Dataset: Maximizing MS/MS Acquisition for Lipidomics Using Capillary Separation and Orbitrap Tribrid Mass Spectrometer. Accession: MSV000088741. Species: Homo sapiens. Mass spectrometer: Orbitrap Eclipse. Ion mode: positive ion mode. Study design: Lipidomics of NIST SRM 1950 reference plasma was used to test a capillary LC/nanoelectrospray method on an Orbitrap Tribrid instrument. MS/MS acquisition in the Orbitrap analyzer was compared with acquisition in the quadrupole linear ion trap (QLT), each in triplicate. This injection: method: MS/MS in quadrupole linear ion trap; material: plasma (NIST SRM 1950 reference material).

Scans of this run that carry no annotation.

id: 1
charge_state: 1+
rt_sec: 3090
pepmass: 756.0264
ms2:
- [72.994, 13]
- [149.090, 22]
- [167.019, 16]
- [184.027, 87]
- [221.039, 11]
- [225.100, 10]
- [239.132, 29]
- [280.785, 11]
- [281.127, 10]
- [299.084, 100]
- [341.053, 11]
- [344.927, 16]
- [355.040, 52]
- [358.415, 11]
- [359.034, 59]
- [384.758, 17]
- [415.080, 44]
- [429.097, 20]
- [468.945, 10]
- [503.072, 17]
- [525.837, 9]
- [552.987, 12]

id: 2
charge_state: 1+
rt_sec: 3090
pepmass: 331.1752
ms2:
- [54.974, 8]
- [56.970, 14]
- [71.019, 12]
- [80.973, 4]
- [85.043, 9]
- [91.051, 9]
- [91.987, 7]
- [97.045, 8]
- [99.016, 100]
- [108.077, 6]
- [120.980, 6]
- [142.891, 5]
- [149.073, 5]
- [149.987, 6]
- [163.124, 4]
- [176.945, 6]
- [210.966, 5]
- [223.107, 5]
- [229.016, 34]
- [257.124, 9]
- [271.073, 25]
- [313.252, 6]

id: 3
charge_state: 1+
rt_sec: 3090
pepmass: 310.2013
ms2:
- [55.065, 7]
- [57.035, 31]
- [58.977, 89]
- [59.918, 20]
- [68.976, 16]
- [71.965, 6]
- [80.903, 12]
- [85.099, 9]
- [88.031, 6]
- [97.080, 22]
- [101.069, 100]
- [102.097, 6]
- [111.081, 10]
- [121.107, 6]
- [123.042, 11]
- [124.089, 9]
- [139.011, 6]
- [149.092, 18]
- [156.169, 7]
- [265.234, 22]
- [292.278, 13]
- [293.357, 11]

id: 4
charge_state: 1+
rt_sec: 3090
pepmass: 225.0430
ms2:
- [54.969, 100]
- [56.994, 3]
- [69.052, 3]
- [72.919, 20]
- [83.107, 51]
- [94.975, 2]
- [97.050, 2]
- [100.026, 4]
- [107.059, 2]
- [121.067, 4]
- [171.164, 2]
- [209.074, 4]

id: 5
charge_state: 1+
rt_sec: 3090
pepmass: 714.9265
ms2:
- [121.088, 46]
- [355.810, 25]
- [371.901, 14]
- [383.956, 29]
- [397.798, 15]
- [398.862, 31]
- [425.829, 76]
- [466.934, 17]
- [467.841, 74]
- [482.025, 16]
- [482.955, 26]
- [509.936, 100]
- [513.755, 26]
- [520.694, 14]
- [536.062, 12]
- [562.814, 18]
- [564.166, 21]
- [577.802, 31]
- [578.171, 26]
- [590.868, 23]
- [605.067, 76]
- [697.213, 15]

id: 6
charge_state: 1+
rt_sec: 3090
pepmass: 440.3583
ms2:
- [56.919, 36]
- [58.930, 33]
- [71.058, 30]
- [83.001, 20]
- [85.088, 24]
- [88.078, 100]
- [101.048, 25]
- [102.047, 56]
- [121.106, 24]
- [123.012, 13]
- [133.053, 46]
- [137.125, 15]
- [273.235, 16]
- [285.231, 19]
- [300.372, 28]
- [328.098, 21]
- [340.322, 52]
- [356.755, 47]
- [370.756, 24]
- [371.101, 15]
- [384.224, 62]
- [422.071, 21]

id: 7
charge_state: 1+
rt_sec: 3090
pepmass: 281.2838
ms2:
- [56.933, 62]
- [68.980, 17]
- [71.024, 14]
- [73.082, 46]
- [81.092, 21]
- [83.059, 27]
- [84.986, 14]
- [91.030, 27]
- [95.028, 32]
- [97.116, 20]
- [109.057, 21]
- [123.098, 17]
- [137.054, 15]
- [150.088, 16]
- [150.993, 18]
- [165.007, 14]
- [221.113, 19]
- [225.094, 31]
- [263.233, 14]
- [264.772, 32]
- [265.087, 21]
- [266.975, 100]

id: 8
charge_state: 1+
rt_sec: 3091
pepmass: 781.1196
ms2:
- [88.064, 96]
- [184.091, 32]
- [305.954, 6]
- [361.123, 7]
- [382.716, 11]
- [397.650, 10]
- [403.050, 7]
- [407.330, 6]
- [465.084, 7]
- [467.498, 7]
- [468.009, 10]
- [523.998, 12]
- [524.936, 19]
- [545.315, 7]
- [551.018, 8]
- [552.037, 100]
- [556.772, 11]
- [583.946, 36]
- [598.318, 9]
- [598.681, 6]
- [634.742, 6]
- [722.591, 8]

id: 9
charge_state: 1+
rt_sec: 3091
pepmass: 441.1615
ms2:
- [59.020, 21]
- [60.010, 4]
- [87.017, 4]
- [88.060, 100]
- [99.056, 29]
- [100.057, 13]
- [102.025, 15]
- [117.122, 7]
- [204.246, 3]
- [302.207, 3]
- [305.119, 3]
- [348.163, 4]
- [352.964, 4]
- [353.338, 4]
- [355.919, 8]
- [356.710, 7]
- [357.698, 25]
- [358.235, 5]
- [371.322, 5]
- [371.719, 26]
- [372.156, 5]
- [400.065, 8]

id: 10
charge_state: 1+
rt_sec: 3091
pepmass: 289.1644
ms2:
- [54.952, 9]
- [56.964, 20]
- [68.981, 13]
- [70.993, 14]
- [84.891, 12]
- [88.070, 14]
- [92.984, 12]
- [99.048, 100]
- [104.959, 9]
- [109.122, 23]
- [121.044, 38]
- [123.102, 16]
- [125.144, 16]
- [151.100, 11]
- [159.013, 14]
- [161.042, 10]
- [169.099, 9]
- [175.087, 16]
- [177.091, 22]
- [224.895, 10]
- [228.925, 21]
- [271.189, 33]

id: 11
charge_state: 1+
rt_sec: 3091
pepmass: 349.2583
ms2:
- [56.961, 13]
- [58.888, 4]
- [59.999, 4]
- [71.026, 3]
- [81.048, 6]
- [82.987, 4]
- [88.033, 21]
- [100.009, 4]
- [102.090, 100]
- [111.088, 5]
- [133.038, 3]
- [147.034, 50]
- [149.079, 13]
- [163.041, 4]
- [212.966, 5]
- [228.767, 7]
- [229.090, 10]
- [270.829, 5]
- [278.995, 3]
- [289.060, 7]
- [307.042, 4]
- [331.248, 4]

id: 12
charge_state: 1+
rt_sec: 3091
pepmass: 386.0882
ms2:
- [73.009, 20]
- [74.005, 12]
- [91.000, 16]
- [99.108, 6]
- [149.047, 11]
- [150.052, 5]
- [167.033, 16]
- [168.076, 8]
- [221.149, 17]
- [222.056, 24]
- [224.999, 56]
- [226.072, 61]
- [226.978, 9]
- [228.051, 10]
- [239.073, 24]
- [239.794, 13]
- [240.140, 16]
- [295.948, 10]
- [296.291, 6]
- [299.058, 5]
- [300.014, 17]
- [357.822, 100]

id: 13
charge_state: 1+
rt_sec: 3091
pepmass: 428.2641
ms2:
- [57.047, 13]
- [58.043, 2]
- [71.080, 20]
- [72.065, 6]
- [74.008, 3]
- [81.117, 4]
- [88.100, 2]
- [97.045, 2]
- [102.020, 2]
- [111.090, 2]
- [121.060, 12]
- [122.086, 4]
- [139.073, 24]
- [140.079, 15]
- [149.091, 3]
- [157.036, 4]
- [167.047, 3]
- [185.092, 25]
- [186.062, 14]
- [203.093, 100]
- [204.132, 59]

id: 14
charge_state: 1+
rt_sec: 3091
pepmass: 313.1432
ms2:
- [54.909, 62]
- [57.030, 49]
- [69.053, 26]
- [71.093, 27]
- [72.979, 12]
- [80.983, 41]
- [82.095, 20]
- [91.068, 72]
- [92.010, 41]
- [93.002, 24]
- [97.087, 20]
- [98.990, 12]
- [121.094, 47]
- [139.078, 100]
- [149.078, 56]
- [149.898, 9]
- [150.921, 18]
- [185.061, 36]
- [203.164, 86]
- [225.133, 35]
- [226.025, 69]
- [226.995, 24]

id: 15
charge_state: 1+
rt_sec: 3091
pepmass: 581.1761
ms2:
- [102.105, 21]
- [123.069, 40]
- [197.186, 88]
- [198.070, 67]
- [353.743, 26]
- [368.297, 16]
- [369.878, 30]
- [380.783, 18]
- [381.980, 96]
- [396.238, 29]
- [397.025, 20]
- [397.719, 23]
- [411.028, 66]
- [412.325, 100]
- [423.404, 24]
- [423.752, 97]
- [465.866, 90]
- [484.163, 27]
- [497.878, 31]
- [507.959, 63]
- [539.999, 27]
- [549.926, 74]

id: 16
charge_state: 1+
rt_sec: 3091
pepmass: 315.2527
ms2:
- [54.994, 82]
- [57.000, 100]
- [68.919, 47]
- [81.032, 49]
- [82.093, 31]
- [83.074, 37]
- [91.032, 35]
- [92.126, 35]
- [102.058, 44]
- [121.114, 44]
- [134.886, 24]
- [139.118, 71]
- [140.106, 37]
- [148.961, 29]
- [150.005, 51]
- [160.070, 34]
- [202.978, 43]
- [203.938, 46]
- [216.146, 52]
- [225.200, 29]
- [227.053, 67]
- [299.002, 37]

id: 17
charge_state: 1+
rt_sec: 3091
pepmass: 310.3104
ms2:
- [56.939, 29]
- [59.992, 18]
- [69.057, 19]
- [70.960, 9]
- [82.870, 23]
- [88.084, 7]
- [99.936, 7]
- [101.030, 100]
- [101.982, 8]
- [107.066, 11]
- [108.959, 7]
- [121.063, 11]
- [122.944, 18]
- [123.923, 7]
- [151.124, 6]
- [155.086, 6]
- [181.197, 9]
- [250.074, 6]
- [256.999, 7]
- [264.921, 7]
- [265.309, 7]
- [275.158, 12]

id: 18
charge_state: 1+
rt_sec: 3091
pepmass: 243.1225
ms2:
- [54.915, 74]
- [57.012, 62]
- [66.948, 19]
- [68.919, 31]
- [90.904, 17]
- [95.123, 34]
- [102.106, 37]
- [107.057, 33]
- [109.141, 21]
- [112.976, 100]
- [121.004, 36]
- [127.135, 29]
- [133.171, 23]
- [137.011, 21]
- [144.907, 24]
- [147.101, 31]
- [149.068, 47]
- [159.147, 20]
- [161.156, 26]
- [183.040, 23]
- [187.021, 21]
- [225.223, 36]

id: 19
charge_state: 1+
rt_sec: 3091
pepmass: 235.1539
ms2:
- [54.941, 1]
- [56.990, 45]
- [80.981, 1]
- [95.006, 2]
- [101.113, 2]
- [105.113, 1]
- [109.062, 1]
- [119.024, 1]
- [123.051, 3]
- [174.097, 1]
- [174.932, 1]
- [179.122, 40]
- [193.126, 1]
- [207.102, 1]
- [217.122, 3]
- [218.029, 1]
- [235.156, 100]

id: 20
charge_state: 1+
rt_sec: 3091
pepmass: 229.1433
ms2:
- [43.902, 26]
- [55.027, 17]
- [69.056, 14]
- [70.020, 25]
- [83.074, 21]
- [84.992, 13]
- [88.007, 12]
- [95.974, 28]
- [99.996, 88]
- [101.036, 100]
- [113.145, 14]
- [115.123, 30]
- [124.013, 15]
- [155.974, 27]
- [159.888, 14]
- [166.940, 11]
- [172.997, 14]
- [184.078, 28]
- [184.944, 18]
- [202.106, 21]
- [212.023, 16]
- [212.939, 21]

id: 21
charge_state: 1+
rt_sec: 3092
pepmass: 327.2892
ms2:
- [59.006, 6]
- [66.957, 6]
- [69.078, 5]
- [77.019, 5]
- [85.011, 4]
- [89.011, 5]
- [99.017, 100]
- [105.066, 5]
- [111.051, 5]
- [112.962, 6]
- [136.984, 4]
- [153.020, 24]
- [171.137, 7]
- [174.954, 17]
- [215.115, 12]
- [228.068, 6]
- [229.094, 12]
- [233.096, 35]
- [242.024, 6]
- [243.029, 14]
- [250.981, 12]
- [309.035, 4]

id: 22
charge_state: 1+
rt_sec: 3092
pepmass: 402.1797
ms2:
- [73.001, 20]
- [90.974, 15]
- [99.088, 97]
- [100.068, 38]
- [129.076, 14]
- [148.960, 39]
- [150.009, 14]
- [166.980, 13]
- [171.134, 26]
- [221.122, 43]
- [222.054, 57]
- [225.032, 100]
- [226.054, 100]
- [226.953, 18]
- [228.052, 12]
- [239.050, 57]
- [239.961, 80]
- [295.063, 25]
- [296.148, 75]
- [299.824, 21]
- [300.190, 17]
- [314.039, 34]

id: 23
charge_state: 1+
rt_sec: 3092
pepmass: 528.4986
ms2:
- [59.963, 2]
- [86.094, 2]
- [88.032, 4]
- [89.031, 2]
- [102.099, 100]
- [104.089, 15]
- [184.159, 16]
- [511.547, 3]

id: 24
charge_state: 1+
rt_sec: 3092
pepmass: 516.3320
ms2:
- [85.090, 7]
- [88.104, 26]
- [89.050, 11]
- [102.122, 100]
- [103.143, 2]
- [119.068, 9]
- [126.986, 2]
- [325.722, 3]
- [346.951, 2]
- [355.314, 13]
- [456.385, 2]

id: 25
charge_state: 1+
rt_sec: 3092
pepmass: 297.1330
ms2:
- [54.959, 13]
- [57.031, 25]
- [68.989, 11]
- [71.091, 7]
- [72.960, 21]
- [74.964, 8]
- [83.007, 8]
- [85.072, 7]
- [91.046, 23]
- [93.032, 8]
- [95.080, 4]
- [97.089, 7]
- [106.952, 4]
- [108.990, 4]
- [111.069, 6]
- [199.105, 4]
- [225.090, 27]
- [226.097, 20]
- [226.992, 100]
- [229.022, 19]
- [280.838, 4]
- [282.919, 12]

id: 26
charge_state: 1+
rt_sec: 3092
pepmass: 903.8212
ms2:
- [83.060, 7]
- [109.055, 5]
- [135.055, 7]
- [147.071, 3]
- [149.073, 3]
- [173.169, 2]
- [247.272, 4]
- [266.120, 6]
- [427.682, 3]
- [467.441, 3]
- [601.518, 12]
- [601.818, 9]
- [602.551, 15]
- [603.264, 3]
- [603.607, 32]
- [604.049, 9]
- [604.595, 100]
- [605.281, 4]
- [605.624, 5]
- [606.729, 8]
- [719.672, 3]
- [777.128, 3]

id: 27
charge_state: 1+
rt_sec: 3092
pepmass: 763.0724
ms2:
- [102.113, 100]
- [102.986, 18]
- [284.149, 6]
- [286.236, 24]
- [293.330, 7]
- [300.805, 8]
- [340.221, 6]
- [361.760, 6]
- [410.754, 8]
- [430.785, 8]
- [454.406, 13]
- [469.014, 7]
- [486.294, 9]
- [539.238, 7]
- [573.273, 6]
- [576.934, 9]
- [619.494, 7]
- [619.826, 6]
- [621.879, 7]
- [636.145, 10]
- [726.139, 25]
- [746.317, 6]

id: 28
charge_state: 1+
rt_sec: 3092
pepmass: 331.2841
ms2:
- [55.011, 8]
- [57.009, 21]
- [67.032, 5]
- [69.032, 7]
- [70.981, 10]
- [81.067, 6]
- [83.083, 9]
- [85.082, 8]
- [91.014, 13]
- [94.990, 11]
- [97.065, 7]
- [99.048, 100]
- [108.138, 8]
- [108.998, 8]
- [148.967, 10]
- [175.040, 5]
- [176.907, 6]
- [189.149, 5]
- [229.147, 7]
- [270.914, 5]
- [271.249, 4]
- [313.204, 14]

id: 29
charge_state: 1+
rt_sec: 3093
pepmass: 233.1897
ms2:
- [57.031, 100]
- [59.036, 32]
- [81.029, 18]
- [95.105, 28]
- [105.009, 36]
- [107.054, 23]
- [108.940, 14]
- [135.037, 13]
- [145.027, 20]
- [148.959, 12]
- [159.042, 11]
- [168.066, 17]
- [172.896, 16]
- [173.213, 24]
- [175.104, 18]
- [176.994, 33]
- [178.007, 11]
- [187.079, 42]
- [191.075, 19]
- [205.027, 17]
- [214.832, 13]
- [215.206, 14]

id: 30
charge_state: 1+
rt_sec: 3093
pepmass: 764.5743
ms2:
- [86.084, 3]
- [102.100, 28]
- [125.021, 3]
- [164.107, 2]
- [184.089, 100]
- [245.118, 2]
- [264.156, 4]
- [366.104, 2]
- [397.367, 3]
- [406.469, 3]
- [467.744, 4]
- [481.329, 2]
- [495.725, 4]
- [548.225, 2]
- [567.663, 3]
- [608.477, 2]
- [619.961, 5]
- [625.426, 11]
- [625.780, 7]
- [642.552, 2]
- [681.723, 5]
- [748.885, 2]

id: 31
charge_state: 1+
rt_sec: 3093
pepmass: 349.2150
ms2:
- [56.895, 19]
- [59.071, 3]
- [71.004, 3]
- [80.944, 6]
- [95.038, 4]
- [96.947, 3]
- [98.985, 7]
- [102.063, 100]
- [107.061, 2]
- [125.153, 4]
- [134.872, 3]
- [147.051, 42]
- [148.959, 10]
- [179.188, 3]
- [212.951, 5]
- [218.828, 2]
- [228.762, 3]
- [229.116, 45]
- [254.915, 2]
- [270.992, 10]
- [303.123, 3]
- [321.016, 3]

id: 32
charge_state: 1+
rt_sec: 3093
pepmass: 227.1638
ms2:
- [54.969, 100]
- [56.998, 2]
- [69.065, 2]
- [73.030, 18]
- [83.087, 51]
- [100.081, 2]

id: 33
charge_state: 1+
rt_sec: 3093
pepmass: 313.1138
ms2:
- [54.959, 58]
- [56.936, 6]
- [72.961, 2]
- [79.001, 3]
- [81.047, 32]
- [91.049, 100]
- [91.982, 55]
- [125.093, 2]
- [149.057, 43]
- [149.921, 28]
- [225.033, 72]
- [226.017, 6]

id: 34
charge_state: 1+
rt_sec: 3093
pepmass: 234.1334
ms2:
- [54.914, 18]
- [56.961, 14]
- [71.002, 9]
- [82.998, 10]
- [88.953, 5]
- [99.115, 5]
- [101.138, 9]
- [111.033, 66]
- [114.974, 5]
- [122.090, 6]
- [129.021, 13]
- [146.965, 12]
- [155.019, 70]
- [157.014, 5]
- [173.072, 100]
- [173.864, 5]
- [178.007, 15]
- [188.006, 6]
- [192.127, 6]
- [199.090, 13]
- [206.145, 9]
- [217.054, 90]

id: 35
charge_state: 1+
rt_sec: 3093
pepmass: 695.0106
ms2:
- [73.003, 5]
- [149.177, 23]
- [167.012, 19]
- [221.065, 53]
- [225.038, 83]
- [227.015, 13]
- [238.990, 100]
- [280.785, 4]
- [281.130, 8]
- [295.081, 43]
- [298.981, 56]
- [313.109, 6]
- [355.119, 9]
- [369.123, 47]
- [429.843, 14]
- [470.838, 5]
- [471.859, 8]
- [513.886, 11]
- [528.836, 6]
- [555.531, 6]
- [555.964, 25]
- [588.122, 5]

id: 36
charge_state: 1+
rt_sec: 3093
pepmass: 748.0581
ms2:
- [88.095, 100]
- [94.980, 7]
- [135.078, 5]
- [266.948, 6]
- [354.008, 7]
- [355.859, 9]
- [366.807, 5]
- [367.437, 6]
- [473.651, 6]
- [498.869, 8]
- [516.714, 7]
- [530.036, 8]
- [538.821, 5]
- [542.990, 8]
- [546.922, 6]
- [550.758, 7]
- [618.696, 4]
- [619.086, 7]
- [623.895, 5]
- [624.879, 11]
- [661.982, 16]
- [687.831, 4]

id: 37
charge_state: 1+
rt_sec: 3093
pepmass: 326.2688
ms2:
- [57.028, 22]
- [58.985, 60]
- [71.088, 13]
- [88.005, 15]
- [89.122, 10]
- [94.972, 8]
- [100.973, 6]
- [117.106, 14]
- [121.132, 7]
- [147.164, 4]
- [164.145, 3]
- [165.173, 5]
- [175.180, 7]
- [182.994, 9]
- [187.902, 4]
- [206.950, 3]
- [242.041, 100]
- [263.114, 4]
- [266.274, 4]
- [283.886, 4]
- [308.157, 7]
- [309.244, 10]

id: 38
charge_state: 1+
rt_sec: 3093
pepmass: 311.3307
ms2:
- [57.003, 7]
- [58.948, 3]
- [66.985, 2]
- [69.037, 4]
- [71.089, 4]
- [73.010, 20]
- [83.072, 5]
- [91.090, 16]
- [102.078, 3]
- [111.080, 3]
- [221.025, 75]
- [225.046, 42]
- [227.047, 9]
- [239.055, 100]

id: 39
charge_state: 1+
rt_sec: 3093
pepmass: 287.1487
ms2:
- [54.981, 21]
- [56.935, 23]
- [69.021, 56]
- [70.987, 19]
- [82.983, 19]
- [85.067, 23]
- [95.054, 16]
- [99.068, 84]
- [107.088, 15]
- [109.025, 16]
- [111.083, 68]
- [121.085, 16]
- [124.927, 13]
- [135.062, 27]
- [146.999, 20]
- [149.197, 16]
- [160.801, 25]
- [199.140, 15]
- [227.064, 20]
- [269.265, 21]
- [270.927, 25]
- [287.152, 100]

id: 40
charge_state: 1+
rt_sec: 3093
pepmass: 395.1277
ms2:
- [56.917, 31]
- [82.968, 22]
- [85.093, 15]
- [86.981, 22]
- [102.115, 22]
- [104.994, 18]
- [109.101, 39]
- [121.024, 100]
- [148.976, 24]
- [163.003, 15]
- [197.073, 72]
- [208.898, 39]
- [224.857, 67]
- [225.180, 85]
- [279.057, 21]
- [301.108, 79]
- [316.848, 13]
- [318.711, 14]
- [338.416, 13]
- [343.019, 15]
- [353.061, 25]
- [367.080, 33]

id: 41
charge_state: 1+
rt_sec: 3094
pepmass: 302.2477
ms2:
- [54.895, 7]
- [68.945, 4]
- [70.994, 4]
- [80.974, 3]
- [83.026, 2]
- [94.943, 3]
- [99.061, 100]
- [102.030, 6]
- [121.033, 4]
- [141.026, 8]
- [163.037, 8]
- [203.166, 2]
- [213.111, 20]
- [224.883, 5]
- [229.125, 2]
- [232.112, 2]
- [284.115, 8]
- [286.080, 2]

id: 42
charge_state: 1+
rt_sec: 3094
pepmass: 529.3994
ms2:
- [102.088, 100]
- [103.107, 24]
- [104.074, 22]
- [184.009, 22]
- [411.108, 3]
- [511.388, 4]
- [511.688, 3]

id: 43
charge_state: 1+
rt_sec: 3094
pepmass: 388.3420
ms2:
- [56.914, 15]
- [71.004, 20]
- [73.050, 10]
- [82.902, 6]
- [88.122, 8]
- [91.073, 14]
- [101.099, 33]
- [110.949, 55]
- [129.059, 100]
- [147.057, 43]
- [149.947, 5]
- [222.034, 9]
- [225.042, 14]
- [226.038, 12]
- [226.956, 21]
- [228.084, 14]
- [240.938, 6]
- [281.984, 5]
- [284.920, 15]
- [300.041, 7]
- [302.019, 6]
- [354.956, 19]

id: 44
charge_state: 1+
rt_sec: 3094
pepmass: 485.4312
ms2:
- [58.920, 100]
- [88.113, 23]
- [89.123, 9]
- [101.021, 12]
- [123.135, 16]
- [164.157, 9]
- [221.050, 8]
- [229.046, 8]
- [247.202, 15]
- [284.136, 15]
- [303.196, 10]
- [324.258, 8]
- [356.697, 10]
- [357.866, 17]
- [373.815, 35]
- [384.835, 7]
- [401.481, 31]
- [401.998, 12]
- [412.774, 16]
- [415.396, 14]
- [429.706, 11]
- [441.255, 9]

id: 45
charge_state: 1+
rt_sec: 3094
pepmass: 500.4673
ms2:
- [58.967, 4]
- [73.989, 100]
- [74.930, 16]
- [88.056, 10]
- [102.126, 20]
- [123.167, 8]
- [184.033, 5]
- [185.019, 5]
- [284.744, 8]
- [301.342, 4]
- [309.109, 4]
- [359.004, 5]
- [381.220, 4]
- [385.820, 8]
- [386.743, 4]
- [387.808, 6]
- [403.665, 5]
- [425.937, 4]
- [428.867, 4]
- [441.200, 5]
- [442.102, 4]
- [455.130, 5]

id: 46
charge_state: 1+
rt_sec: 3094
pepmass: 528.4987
ms2:
- [103.057, 100]
- [104.097, 69]
- [104.998, 9]
- [159.039, 8]
- [183.906, 43]
- [184.964, 15]
- [242.905, 6]
- [265.142, 9]
- [284.716, 9]
- [308.188, 10]
- [355.142, 7]
- [357.225, 6]
- [369.267, 51]
- [369.654, 14]
- [394.014, 8]
- [400.236, 10]
- [400.771, 17]
- [412.163, 13]
- [477.703, 6]
- [491.055, 32]
- [512.420, 12]
- [512.758, 17]

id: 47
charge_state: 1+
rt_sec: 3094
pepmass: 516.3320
ms2:
- [58.919, 5]
- [85.122, 9]
- [88.122, 18]
- [102.088, 100]
- [103.023, 13]
- [119.136, 8]
- [121.114, 16]
- [122.978, 5]
- [202.185, 6]
- [204.120, 6]
- [221.056, 40]
- [225.062, 43]
- [226.989, 11]
- [239.127, 38]
- [284.860, 8]
- [303.115, 7]
- [351.073, 5]
- [356.281, 8]
- [358.991, 10]
- [361.074, 6]
- [375.828, 6]
- [450.035, 9]

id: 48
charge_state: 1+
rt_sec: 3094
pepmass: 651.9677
ms2:
- [355.728, 12]
- [383.675, 21]
- [384.043, 15]
- [398.946, 12]
- [399.809, 12]
- [412.056, 9]
- [425.712, 36]
- [440.332, 7]
- [440.756, 16]
- [441.694, 8]
- [467.847, 61]
- [468.411, 6]
- [482.199, 7]
- [482.990, 7]
- [483.334, 6]
- [509.763, 26]
- [510.082, 46]
- [510.454, 8]
- [524.906, 61]
- [551.953, 100]
- [556.953, 12]
- [583.994, 37]

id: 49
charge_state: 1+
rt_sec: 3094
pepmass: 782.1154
ms2:
- [86.092, 4]
- [88.000, 28]
- [184.091, 100]
- [384.684, 2]
- [426.892, 3]
- [468.881, 5]
- [511.017, 4]
- [525.901, 3]
- [526.374, 2]
- [552.888, 16]
- [553.259, 2]
- [585.042, 8]
- [599.242, 2]

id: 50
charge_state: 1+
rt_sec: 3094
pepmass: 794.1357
ms2:
- [102.109, 100]
- [184.081, 13]
- [424.760, 7]
- [466.978, 3]
- [509.941, 3]
- [523.788, 6]
- [532.726, 3]
- [550.951, 18]
- [583.129, 4]
- [586.757, 3]
- [631.042, 2]
- [700.975, 3]
- [756.688, 3]

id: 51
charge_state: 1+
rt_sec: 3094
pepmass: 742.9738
ms2:
- [184.004, 16]
- [399.791, 21]
- [410.790, 13]
- [411.661, 20]
- [412.104, 15]
- [425.703, 9]
- [426.733, 32]
- [441.026, 11]
- [453.655, 40]
- [468.980, 31]
- [495.674, 31]
- [496.030, 25]
- [496.456, 10]
- [509.824, 12]
- [510.744, 81]
- [511.453, 9]
- [538.045, 100]
- [553.821, 8]
- [570.446, 9]
- [577.875, 26]
- [619.535, 21]
- [619.998, 86]

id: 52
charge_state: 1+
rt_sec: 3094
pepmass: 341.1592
ms2:
- [54.941, 15]
- [71.039, 5]
- [72.981, 38]
- [80.990, 3]
- [83.012, 2]
- [91.068, 29]
- [95.032, 3]
- [99.029, 100]
- [225.123, 2]
- [324.960, 15]

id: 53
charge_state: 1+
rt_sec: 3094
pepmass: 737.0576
ms2:
- [74.045, 8]
- [88.016, 32]
- [384.695, 33]
- [385.040, 7]
- [399.101, 12]
- [426.456, 10]
- [426.825, 8]
- [441.783, 15]
- [455.841, 8]
- [456.863, 12]
- [468.682, 38]
- [483.770, 14]
- [484.247, 7]
- [511.030, 52]
- [512.018, 9]
- [525.949, 44]
- [540.065, 11]
- [552.991, 100]
- [557.714, 10]
- [584.990, 29]
- [620.019, 17]
- [658.981, 15]

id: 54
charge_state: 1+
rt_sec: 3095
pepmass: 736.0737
ms2:
- [74.001, 53]
- [87.988, 100]
- [101.861, 21]
- [354.767, 30]
- [355.394, 19]
- [358.802, 19]
- [398.670, 26]
- [399.661, 23]
- [425.888, 64]
- [442.894, 21]
- [467.931, 25]
- [470.894, 26]
- [471.441, 25]
- [481.917, 21]
- [524.923, 75]
- [536.958, 28]
- [538.996, 39]
- [551.965, 78]
- [591.378, 22]
- [620.589, 29]
- [658.300, 23]
- [675.967, 23]

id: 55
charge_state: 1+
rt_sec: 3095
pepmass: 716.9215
ms2:
- [384.760, 27]
- [385.778, 56]
- [399.812, 30]
- [400.706, 34]
- [427.012, 27]
- [427.757, 66]
- [441.808, 32]
- [468.853, 30]
- [469.531, 26]
- [469.928, 39]
- [484.789, 63]
- [494.873, 24]
- [510.744, 21]
- [511.891, 100]
- [515.932, 25]
- [522.830, 44]
- [543.971, 36]
- [564.684, 23]
- [565.855, 31]
- [579.902, 76]
- [592.994, 28]
- [606.946, 48]

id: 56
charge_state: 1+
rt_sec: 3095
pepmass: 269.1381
ms2:
- [54.935, 43]
- [55.971, 11]
- [57.034, 21]
- [71.089, 16]
- [79.012, 4]
- [80.950, 6]
- [83.068, 5]
- [88.117, 6]
- [99.028, 100]
- [100.102, 78]
- [102.942, 3]
- [128.072, 5]
- [133.078, 4]
- [151.070, 3]
- [158.033, 10]
- [167.924, 7]
- [182.178, 3]
- [208.917, 3]
- [210.081, 5]
- [211.188, 3]
- [214.117, 5]
- [228.201, 6]

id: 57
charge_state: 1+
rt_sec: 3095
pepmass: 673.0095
ms2:
- [216.254, 12]
- [325.761, 14]
- [352.917, 42]
- [367.147, 15]
- [380.775, 54]
- [382.680, 32]
- [383.203, 11]
- [391.942, 12]
- [395.885, 53]
- [422.759, 57]
- [437.750, 14]
- [464.876, 88]
- [479.658, 22]
- [479.996, 11]
- [505.836, 10]
- [506.807, 52]
- [521.894, 45]
- [548.907, 100]
- [549.290, 16]
- [580.840, 17]
- [621.136, 12]
- [655.404, 12]

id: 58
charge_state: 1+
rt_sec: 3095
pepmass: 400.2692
ms2:
- [56.952, 31]
- [70.985, 7]
- [71.991, 9]
- [82.958, 6]
- [88.099, 100]
- [88.949, 5]
- [96.982, 6]
- [101.035, 17]
- [111.036, 15]
- [129.036, 17]
- [130.040, 7]
- [137.011, 6]
- [151.065, 6]
- [193.052, 9]
- [199.092, 20]
- [200.112, 9]
- [213.873, 8]
- [221.073, 7]
- [239.094, 11]
- [249.097, 30]
- [267.103, 13]
- [277.154, 30]

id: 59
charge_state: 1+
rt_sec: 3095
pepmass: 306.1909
ms2:
- [72.936, 12]
- [83.035, 2]
- [88.073, 34]
- [99.048, 100]
- [109.972, 5]
- [111.005, 3]
- [113.043, 6]
- [121.031, 3]
- [123.092, 3]
- [135.062, 2]
- [136.054, 3]
- [163.097, 3]
- [164.027, 5]
- [170.957, 2]
- [173.207, 2]
- [187.214, 2]
- [201.132, 5]
- [227.131, 7]
- [264.141, 6]
- [278.281, 3]
- [288.015, 4]
- [289.098, 5]

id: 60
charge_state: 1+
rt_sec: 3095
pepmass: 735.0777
ms2:
- [74.046, 46]
- [183.928, 13]
- [354.788, 12]
- [356.671, 15]
- [382.452, 17]
- [382.886, 59]
- [398.708, 15]
- [424.972, 16]
- [466.950, 29]
- [481.793, 15]
- [508.882, 53]
- [523.789, 69]
- [537.750, 17]
- [550.878, 100]
- [551.322, 13]
- [583.115, 47]
- [597.192, 12]
- [620.523, 14]
- [629.100, 14]
- [637.793, 14]
- [647.449, 15]
- [717.334, 12]
